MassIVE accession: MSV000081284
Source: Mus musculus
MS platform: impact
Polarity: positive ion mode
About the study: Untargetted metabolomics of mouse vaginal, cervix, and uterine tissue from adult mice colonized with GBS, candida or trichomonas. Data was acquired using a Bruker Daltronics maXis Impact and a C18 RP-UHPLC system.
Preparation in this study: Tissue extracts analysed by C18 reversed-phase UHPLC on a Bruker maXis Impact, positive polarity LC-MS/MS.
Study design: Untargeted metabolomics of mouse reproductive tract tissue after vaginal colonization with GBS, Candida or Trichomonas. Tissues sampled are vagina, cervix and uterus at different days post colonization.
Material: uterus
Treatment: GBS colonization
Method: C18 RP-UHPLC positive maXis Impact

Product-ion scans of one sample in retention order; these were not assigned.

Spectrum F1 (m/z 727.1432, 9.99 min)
86.0979 3.67
146.9807 6.02
184.0704 62.84
667.4787 3.80
669.4709 3.76
685.4266 15.08
723.5471 20.64
724.5444 10.86
725.5146 9.14
727.1437 100.00

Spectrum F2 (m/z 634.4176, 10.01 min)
158.9630 2.65
226.9495 6.27
431.2718 1.70
631.4069 3.72
631.4709 3.62
631.6492 1.99
631.8994 2.36
632.4022 1.78
632.5002 1.82
634.4177 100.00

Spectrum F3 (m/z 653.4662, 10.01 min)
283.2558 5.81
317.2030 15.87
318.2033 4.45
337.2639 3.57
373.2252 6.23
634.0830 4.89
649.7590 5.79
650.0980 6.05
651.4345 4.78
653.4664 100.00

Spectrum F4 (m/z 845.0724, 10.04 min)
146.9796 2.08
184.0693 8.42
389.2413 1.35
505.3240 1.67
780.5452 3.75
781.5423 2.09
787.4786 1.51
842.5820 1.80
843.5669 3.71
845.0730 100.00

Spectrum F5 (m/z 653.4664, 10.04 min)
283.2635 4.78
317.2008 15.20
373.2347 6.71
634.0797 6.87
634.4238 6.74
650.0962 4.21
650.4387 5.87
650.7489 4.43
651.4321 3.65
653.4662 100.00

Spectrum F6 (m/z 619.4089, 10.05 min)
331.9467 9.85
393.9614 13.61
413.9686 8.97
415.9606 10.46
455.9787 12.83
475.9847 12.46
477.9844 30.19
539.9971 72.70
558.0072 31.48
619.4077 100.00

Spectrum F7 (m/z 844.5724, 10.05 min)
146.9784 1.42
184.0704 5.97
186.1207 1.32
389.2372 1.32
563.3705 1.82
663.4899 1.60
665.4987 1.86
780.5406 2.58
781.5294 1.37
844.5723 100.00

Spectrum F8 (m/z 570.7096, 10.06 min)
158.9651 3.47
199.1628 3.73
311.2964 3.35
570.7106 100.00

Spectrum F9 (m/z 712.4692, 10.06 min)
184.0662 5.55
311.2887 3.71
312.2929 4.83
506.3155 3.26
528.4621 4.61
573.4812 13.16
574.4792 6.03
608.3861 3.37
710.4655 3.82
712.4708 100.00

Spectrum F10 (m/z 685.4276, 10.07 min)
184.0694 6.20
311.2904 5.22
668.4241 2.80
682.6288 4.34
682.7827 60.69
683.1180 72.41
683.2170 3.62
683.4510 38.13
683.7833 18.58
685.4252 100.00

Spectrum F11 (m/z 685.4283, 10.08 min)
184.0680 3.67
311.2874 5.26
663.4433 2.38
682.7818 77.44
682.8918 2.60
683.1173 79.54
683.3069 2.19
683.4506 49.41
683.7828 25.54
685.4268 100.00

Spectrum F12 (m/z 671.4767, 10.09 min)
283.2603 4.80
333.2001 7.66
389.2274 7.29
668.1050 21.00
668.4332 29.32
668.7766 16.16
669.1059 7.17
669.4599 29.93
669.9584 17.42
671.4756 100.00

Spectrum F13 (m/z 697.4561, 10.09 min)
117.0906 4.06
146.9776 5.14
311.2889 89.68
312.2909 15.01
495.4362 4.02
517.4167 4.16
620.5090 11.86
621.5110 4.40
641.4202 2.64
697.4578 100.00

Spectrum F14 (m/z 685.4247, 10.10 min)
184.0707 5.79
311.2895 6.38
682.6124 3.09
682.6664 2.68
682.7794 78.08
683.1172 100.00
683.3352 2.65
683.4509 60.84
683.7871 28.15
685.4258 87.50

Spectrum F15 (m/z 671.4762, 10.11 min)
311.2912 6.01
333.1974 15.00
389.2259 7.20
668.1081 37.40
668.4395 69.97
668.7750 30.32
669.1053 15.47
669.4540 36.74
669.9609 20.43
671.4764 100.00

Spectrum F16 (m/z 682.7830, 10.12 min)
184.0685 6.99
311.2891 6.03
495.2660 6.35
551.3140 4.57
552.3240 4.15
607.3715 5.27
663.4390 6.67
679.4475 7.63
680.4521 4.79
682.7794 100.00

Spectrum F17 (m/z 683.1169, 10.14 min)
311.2864 5.43
495.2566 4.70
551.3162 2.97
607.3841 3.83
663.4474 2.84
679.4475 2.99
680.4738 3.37
680.5479 2.86
681.4848 4.17
683.1150 100.00

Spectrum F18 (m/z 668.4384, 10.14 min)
158.9602 4.93
226.9477 5.86
283.2581 5.37
311.2887 6.38
389.2217 2.91
665.4303 2.65
668.4396 100.00

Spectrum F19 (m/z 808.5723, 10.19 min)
146.9790 100.00
184.0698 29.22
623.4908 27.98
625.5035 59.03
626.5085 20.74
747.4801 25.05
749.4955 61.38
750.5019 24.57
806.5536 50.73
808.5692 96.09

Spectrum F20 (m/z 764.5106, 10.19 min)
164.0053 9.47
184.0695 48.07
354.2707 6.51
623.4933 100.00
624.4961 45.61
625.5038 16.86
760.8278 12.31
761.1667 20.21
761.4985 11.93
761.8321 6.35

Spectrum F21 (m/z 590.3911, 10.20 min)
216.9164 1.87
252.8700 1.83
313.1978 1.68
587.4607 3.07
587.5374 70.36
588.4634 1.68
588.5427 27.37
590.3920 100.00

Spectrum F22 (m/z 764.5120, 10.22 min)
164.0040 6.93
184.0692 37.52
354.2730 6.23
623.4935 100.00
624.4970 44.56
625.5025 11.47
760.8327 11.12
761.1648 18.03
761.4940 15.76
761.8374 6.08

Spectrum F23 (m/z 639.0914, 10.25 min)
129.9884 2.92
158.9619 2.43
283.2609 3.54
505.3388 2.43
639.0891 100.00

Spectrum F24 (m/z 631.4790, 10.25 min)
158.9587 7.44
226.9456 9.31
291.1875 5.41
319.2139 7.65
375.2419 8.06
589.4338 9.47
628.7429 8.27
629.4616 44.21
629.5414 6.14
631.4800 100.00

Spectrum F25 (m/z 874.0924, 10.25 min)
157.1152 1.40
226.9458 3.42
447.2850 2.05
749.4941 1.57
808.4755 5.42
808.5723 2.23
809.4854 1.69
871.5711 1.55
872.5704 1.85
874.0934 100.00

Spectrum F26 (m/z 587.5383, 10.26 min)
389.2422 2.85
455.9797 2.39
557.9929 2.72
587.5383 100.00

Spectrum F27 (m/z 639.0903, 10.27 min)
226.9499 1.66
635.6606 2.34
637.4935 1.55
639.0879 100.00

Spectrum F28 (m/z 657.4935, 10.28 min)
283.2596 6.29
319.2175 10.90
375.2428 9.60
638.7490 8.65
653.7656 27.88
654.0986 59.77
654.4369 38.99
654.7648 15.76
655.4814 54.49
657.4943 100.00

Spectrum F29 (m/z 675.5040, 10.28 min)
184.0689 2.92
335.2115 10.86
391.2365 6.86
653.4296 6.61
653.7626 7.56
654.0992 2.59
671.9445 2.82
673.4813 5.68
673.7758 3.74
675.5046 100.00

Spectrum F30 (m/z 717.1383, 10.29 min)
184.0685 17.31
397.2667 3.36
577.5117 13.40
578.5046 5.47
669.4037 3.84
704.9511 2.84
713.4889 3.57
714.4910 4.61
715.4963 14.86
717.1364 100.00

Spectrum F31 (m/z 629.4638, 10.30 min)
317.2028 3.09
373.2239 2.49
374.2356 1.27
558.4695 1.29
589.4468 1.57
627.5142 1.54
629.4651 100.00

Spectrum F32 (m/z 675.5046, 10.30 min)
184.0736 6.74
335.2135 14.66
391.2383 5.65
653.4223 6.67
653.7614 8.84
654.0972 5.65
671.9258 5.72
673.1089 5.28
673.4877 12.94
675.5063 100.00

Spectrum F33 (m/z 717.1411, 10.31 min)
184.0680 10.64
335.2109 5.41
577.5081 12.30
578.5154 4.28
634.5323 6.85
669.3926 6.36
670.3880 4.52
713.4872 3.22
715.4980 9.30
717.1384 100.00

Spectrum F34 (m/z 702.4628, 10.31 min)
158.9608 4.99
184.0710 26.27
226.9453 8.85
359.2140 3.11
683.4567 3.31
698.9786 23.02
699.5053 33.69
699.9691 5.26
700.5072 15.06
702.4616 100.00

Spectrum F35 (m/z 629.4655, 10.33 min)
158.9620 2.60
226.9436 2.61
313.2672 3.14
317.2021 20.68
318.2030 4.06
373.2278 14.44
374.2266 2.57
558.4753 5.57
559.4757 3.41
629.4644 100.00

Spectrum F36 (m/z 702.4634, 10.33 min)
158.9608 3.85
184.0685 20.76
226.9447 16.14
359.2125 4.66
362.9149 3.11
698.9854 16.35
699.5015 38.55
700.5129 22.71
700.9557 3.11
702.4625 100.00

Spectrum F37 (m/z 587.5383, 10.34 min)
558.0032 4.93
587.5378 100.00

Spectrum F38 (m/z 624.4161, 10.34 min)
393.9634 2.78
477.9819 4.26
539.9958 9.72
558.0081 3.16
622.0183 100.00
624.4117 12.70

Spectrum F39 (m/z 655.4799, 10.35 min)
226.9471 2.55
283.2569 4.77
297.2356 4.14
311.2937 2.33
317.1996 7.54
318.2012 2.28
373.2276 3.41
653.4306 30.03
653.7632 30.93
655.4767 100.00

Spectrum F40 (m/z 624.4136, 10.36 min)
393.9618 2.61
475.9839 2.63
477.9805 3.44
539.9961 10.68
558.0046 3.87
622.0183 100.00
624.4122 14.84

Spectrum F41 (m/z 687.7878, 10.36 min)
184.0660 3.59
672.1646 3.07
685.4181 13.34
685.5154 4.18
687.7855 100.00

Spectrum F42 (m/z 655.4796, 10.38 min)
269.2066 1.75
283.2550 4.24
297.2373 2.96
317.2021 20.56
318.2084 3.05
339.2847 2.34
373.2238 6.51
653.4344 14.43
653.7604 9.63
655.4792 100.00

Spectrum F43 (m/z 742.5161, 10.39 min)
146.9785 14.22
255.2252 35.69
283.2573 100.00
284.2614 24.94
311.2878 31.57
312.2873 24.27
340.3143 35.96
368.3432 12.41
603.5277 33.20
742.5134 90.53

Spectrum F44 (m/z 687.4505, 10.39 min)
226.9444 3.02
685.4244 10.62
685.5538 2.45
687.4504 100.00

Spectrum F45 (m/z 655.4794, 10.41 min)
283.2588 4.54
297.2383 2.35
317.2024 15.33
318.2051 3.46
373.2271 5.07
374.2294 2.37
638.6688 1.63
653.4257 8.92
653.7621 5.20
655.4789 100.00

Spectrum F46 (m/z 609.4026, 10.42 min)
200.9475 2.47
226.9505 1.58
283.2614 1.50
606.4753 2.36
609.4037 100.00

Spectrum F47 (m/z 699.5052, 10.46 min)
226.9474 20.39
311.2887 24.00
359.2136 20.28
415.2366 9.69
673.4429 8.49
696.7846 25.42
697.1164 19.67
697.4518 19.08
697.7864 8.46
699.5058 100.00

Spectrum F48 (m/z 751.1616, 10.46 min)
119.0839 6.37
146.9810 6.72
184.0697 13.92
294.3064 6.25
361.2665 57.08
362.2713 11.55
389.2907 7.96
392.2805 11.50
749.5073 8.20
751.1576 100.00

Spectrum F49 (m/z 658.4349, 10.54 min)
317.2029 1.90
655.4772 13.66
655.5535 2.17
656.4802 4.46
658.4376 100.00

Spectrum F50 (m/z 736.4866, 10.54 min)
158.9614 7.68
184.0725 5.65
226.9477 16.71
265.9563 3.96
736.4807 100.00

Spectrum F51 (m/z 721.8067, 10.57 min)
216.9178 4.34
226.9473 13.66
335.2109 4.52
397.2653 35.82
398.2720 6.06
685.4224 3.93
718.5204 34.79
719.5215 15.11
721.8093 100.00

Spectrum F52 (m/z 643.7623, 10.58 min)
371.1493 3.38
641.4265 6.43
643.7625 100.00

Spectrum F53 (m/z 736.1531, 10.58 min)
184.0681 8.28
226.9475 14.50
732.4802 9.08
736.1545 100.00

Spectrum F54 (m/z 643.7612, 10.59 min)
129.9859 3.46
641.4270 5.06
643.7618 100.00

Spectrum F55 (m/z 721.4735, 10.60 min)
148.9946 4.42
226.9464 4.68
335.2144 6.64
397.2677 14.08
686.4377 4.00
717.5180 5.91
718.5217 33.97
719.4634 4.51
719.5246 9.36
721.4721 100.00

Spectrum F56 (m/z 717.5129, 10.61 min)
184.0674 6.41
335.2117 15.98
336.2174 5.94
383.3072 6.18
397.2631 8.26
461.2753 9.86
462.2790 6.18
490.3050 7.73
715.5001 16.99
717.5142 100.00

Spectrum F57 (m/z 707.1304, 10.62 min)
184.0675 7.87
226.9456 3.90
265.9559 3.39
704.5339 4.19
705.4837 4.01
707.1320 100.00

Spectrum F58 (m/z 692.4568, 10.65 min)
158.9595 7.48
216.9118 4.92
226.9453 17.88
265.9514 3.29
311.2878 12.72
352.8850 2.67
643.7590 2.88
692.4560 100.00

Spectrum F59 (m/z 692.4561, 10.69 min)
158.9599 3.43
216.9144 2.26
218.9160 2.67
226.9451 10.16
311.2878 13.26
692.4533 100.00

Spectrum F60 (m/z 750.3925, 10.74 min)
361.2637 2.86
709.3661 100.00
710.3691 47.73
711.3649 49.98
712.3697 18.98
713.3690 4.26

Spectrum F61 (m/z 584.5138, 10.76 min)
158.9606 9.75
199.1646 20.46
226.9469 8.72
227.1950 17.77
255.2247 100.00
256.2279 22.53
283.2541 18.29
311.2874 25.68
474.3002 5.91
584.5117 26.29

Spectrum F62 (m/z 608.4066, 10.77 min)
90.9756 7.65
129.9840 11.83
158.9623 8.92
197.9677 4.18
200.9463 7.70
226.9456 10.29
265.9563 22.34
605.4006 5.39
608.4067 100.00

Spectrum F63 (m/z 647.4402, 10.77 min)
347.1720 8.48
441.2822 13.54
608.4064 15.81
609.4081 6.90
628.7477 7.25
629.0803 9.52
643.7607 5.75
644.0909 17.42
644.4232 8.98
647.4453 100.00

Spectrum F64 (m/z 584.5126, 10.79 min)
199.1644 17.97
226.9460 7.37
227.1955 15.27
228.1965 5.28
255.2251 100.00
256.2304 26.42
283.2563 16.89
311.2871 14.42
474.3089 5.39
584.5132 28.42

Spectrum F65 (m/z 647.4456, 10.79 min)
226.9448 6.68
291.1086 6.40
347.1650 16.35
441.2892 8.65
608.4108 13.79
609.4155 12.29
628.7521 5.07
644.1052 7.22
644.4231 5.07
647.4458 100.00

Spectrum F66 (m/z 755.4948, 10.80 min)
146.9783 3.59
184.0692 10.86
226.9459 3.11
361.2641 2.47
710.3665 9.05
711.3654 100.00
712.3676 49.78
713.3725 12.79
755.4938 17.07

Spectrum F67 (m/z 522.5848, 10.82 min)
264.2606 11.22
265.2666 3.45
519.3335 3.69
520.5839 3.29
522.5850 100.00

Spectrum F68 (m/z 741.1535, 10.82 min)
184.0675 5.10
226.9472 6.51
265.9543 5.64
313.2698 8.84
599.4891 41.28
600.4988 20.73
601.4973 5.10
737.4819 4.72
738.4932 5.86
741.1539 100.00

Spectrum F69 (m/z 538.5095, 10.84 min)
252.2620 11.77
253.2621 2.07
264.2623 100.00
265.2661 21.57
282.2721 16.05
283.2764 3.77
520.4979 2.46

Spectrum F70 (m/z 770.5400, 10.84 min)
184.0676 16.41
226.9450 21.59
283.2558 78.17
284.2600 14.99
311.2865 68.60
312.2906 14.38
340.3132 25.88
368.3463 24.46
727.4479 15.67
770.5388 100.00

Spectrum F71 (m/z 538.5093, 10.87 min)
252.2626 11.41
253.2665 2.35
264.2624 100.00
265.2659 21.33
282.2727 18.44
283.2748 3.81
520.4953 3.29

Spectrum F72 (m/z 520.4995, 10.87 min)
252.2618 9.91
264.2629 100.00
265.2640 24.35
282.2748 15.19

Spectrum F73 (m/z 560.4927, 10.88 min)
559.5088 39.31
560.3846 3.08
560.4911 100.00

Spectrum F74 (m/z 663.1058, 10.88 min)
158.9630 2.60
226.9464 4.25
311.2824 2.67
560.4874 3.08
661.4500 2.43
663.1080 100.00

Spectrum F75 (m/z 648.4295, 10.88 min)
129.9828 3.37
226.9459 3.47
442.2929 2.96
648.4324 100.00

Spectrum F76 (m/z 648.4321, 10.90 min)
226.9471 2.57
243.9349 2.34
265.9549 2.89
347.1691 2.46
441.2839 9.18
645.4203 2.43
645.4996 2.46
648.4335 100.00

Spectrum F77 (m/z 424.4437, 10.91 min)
172.1645 5.40
200.1968 8.34
256.2563 4.83
422.2248 5.00
424.4428 100.00

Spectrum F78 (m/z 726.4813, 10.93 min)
158.9600 4.55
184.0682 5.16
226.9465 12.78
521.4498 3.81
685.4135 4.14
723.5573 4.14
724.4991 5.67
724.5668 4.60
724.7327 4.09
726.4788 100.00

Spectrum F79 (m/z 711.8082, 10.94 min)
709.3668 11.63
711.8027 100.00

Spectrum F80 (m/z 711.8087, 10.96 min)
226.9445 3.10
311.2872 4.00
708.4751 3.03
709.3716 11.57
711.8057 100.00

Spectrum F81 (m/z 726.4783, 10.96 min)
184.0661 9.02
226.9441 9.86
681.4664 13.75
723.5579 6.14
726.4819 100.00

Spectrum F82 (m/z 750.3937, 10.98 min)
279.2626 5.83
361.2624 3.20
364.2562 6.15
385.2659 20.95
386.2667 8.28
709.3688 100.00
710.3702 41.31
711.3684 43.58
712.3699 12.32
713.3708 3.10

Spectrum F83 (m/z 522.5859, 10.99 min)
216.9193 4.21
226.2472 3.72
252.8675 4.07
264.2626 17.91
265.2654 3.67
282.2800 4.52
520.5739 7.12
522.5885 100.00

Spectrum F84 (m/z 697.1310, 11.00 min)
81.0727 3.56
158.9598 3.22
226.9468 19.54
311.2875 59.52
312.2939 14.73
648.4339 5.15
695.4583 3.60
697.1299 100.00

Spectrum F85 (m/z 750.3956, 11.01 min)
279.2644 9.04
361.2672 8.42
364.2526 13.85
385.2667 58.30
386.2658 13.53
709.3710 100.00
710.3710 36.21
711.3678 55.86
712.3711 12.73
726.4825 10.53

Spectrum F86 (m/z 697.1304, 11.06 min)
158.9594 4.98
218.9143 5.05
226.9476 12.95
265.9632 2.82
311.2886 41.94
312.2911 18.26
648.4288 2.78
697.1304 100.00

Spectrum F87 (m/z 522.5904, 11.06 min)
158.9624 3.90
252.8742 3.69
520.5769 7.46
522.5880 100.00

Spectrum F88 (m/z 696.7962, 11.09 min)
90.9761 5.46
158.9606 11.07
226.9440 15.13
311.2898 71.15
312.2924 13.12
694.4510 5.41
696.7950 100.00

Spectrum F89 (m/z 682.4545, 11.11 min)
216.9179 4.12
226.9455 10.76
283.2584 17.35
311.2867 16.54
325.2692 13.22
326.2721 6.96
613.4711 5.83
682.4548 100.00

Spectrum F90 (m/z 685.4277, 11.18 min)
283.2568 12.07
325.2662 10.72
682.1219 66.11
682.1898 9.12
682.4573 100.00
682.5901 10.92
682.7906 64.70
683.1210 28.20
683.4544 12.55
685.4270 77.88

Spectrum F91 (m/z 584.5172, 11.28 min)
90.9768 4.13
158.9599 3.98
199.1647 18.75
227.1961 15.56
255.2265 100.00
256.2300 17.97
283.2596 14.95
311.2873 20.45
312.2893 4.60
584.5177 30.22

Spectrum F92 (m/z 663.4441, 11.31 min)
226.9465 9.69
439.1950 26.98
440.1995 8.99
495.2569 100.00
496.2606 31.13
551.3204 80.62
552.3256 28.86
607.3838 52.44
608.3867 25.98
663.4501 18.29

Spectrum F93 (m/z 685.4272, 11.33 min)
685.4270 100.00

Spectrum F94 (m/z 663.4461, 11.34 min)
383.1357 5.02
439.1947 26.68
440.2001 9.28
495.2589 100.00
496.2621 31.25
551.3197 73.68
552.3239 28.10
607.3831 41.11
608.3865 16.69
663.4456 18.79

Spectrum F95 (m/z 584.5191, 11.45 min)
199.1662 24.94
200.1711 6.54
226.9471 5.78
227.1975 19.59
255.2278 100.00
256.2298 19.75
282.2750 8.56
283.2605 18.08
311.2901 26.37
584.5178 30.93

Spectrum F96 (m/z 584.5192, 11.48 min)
199.1656 24.07
226.9482 6.61
227.1968 11.30
255.2279 100.00
256.2312 17.93
282.2746 7.71
283.2587 16.97
311.2895 25.46
312.2945 8.55
584.5183 32.69

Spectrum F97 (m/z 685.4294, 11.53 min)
158.9600 4.68
216.9219 4.11
226.9498 4.48
283.2561 14.07
297.2387 6.85
311.2908 14.55
398.3596 4.07
615.4873 3.99
682.5933 9.19
685.4284 100.00

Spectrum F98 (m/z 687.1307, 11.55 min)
158.9603 4.82
226.9467 4.23
265.9563 3.11
283.2571 3.68
311.2911 2.18
684.6151 1.97
685.4288 82.23
687.1322 100.00

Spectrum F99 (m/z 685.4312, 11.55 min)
226.9491 4.82
283.2556 14.34
297.2434 4.61
311.2927 13.68
325.2698 10.00
682.5961 8.16
683.5859 7.85
685.4300 100.00

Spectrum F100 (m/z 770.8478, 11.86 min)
158.9632 15.00
164.0047 2.83
184.0700 5.62
226.9486 100.00
265.9597 8.73
294.9363 9.71
362.9227 17.94
430.9096 15.21
727.4637 7.31
728.4770 3.66

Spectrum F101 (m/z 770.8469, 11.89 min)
120.9647 4.09
129.9868 5.13
158.9620 17.59
184.0708 7.78
226.9492 100.00
265.9577 4.16
294.9397 8.92
362.9232 18.93
430.9113 14.98
727.4600 5.80

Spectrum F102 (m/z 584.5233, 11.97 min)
107.9667 5.83
199.1659 19.36
226.9488 12.48
227.1979 20.85
243.9371 6.30
255.2289 100.00
256.2333 16.11
283.2581 11.93
311.2917 26.22
584.5259 26.22

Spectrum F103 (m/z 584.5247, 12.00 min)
199.1679 21.78
226.9512 16.19
227.2017 9.89
243.9399 6.04
255.2304 100.00
256.2320 11.15
283.2633 12.24
311.2923 21.90
312.2941 6.13
584.5175 20.94

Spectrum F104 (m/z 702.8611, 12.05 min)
90.9787 5.41
158.9632 27.51
184.0713 10.36
226.9500 100.00
279.2665 4.64
294.9395 7.14
339.2857 16.54
340.2878 5.99
362.9238 15.36
430.9126 4.91

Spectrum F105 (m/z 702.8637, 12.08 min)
90.9767 8.51
158.9645 33.52
184.0714 19.75
226.9495 100.00
294.9368 12.37
313.2728 6.32
339.2864 48.56
340.2835 6.26
362.9252 19.43
430.9135 7.50

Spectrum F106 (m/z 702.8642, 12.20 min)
90.9787 6.77
158.9637 19.43
184.0722 8.12
226.9503 100.00
227.9535 3.54
294.9376 6.30
362.9254 16.25
430.9119 7.81
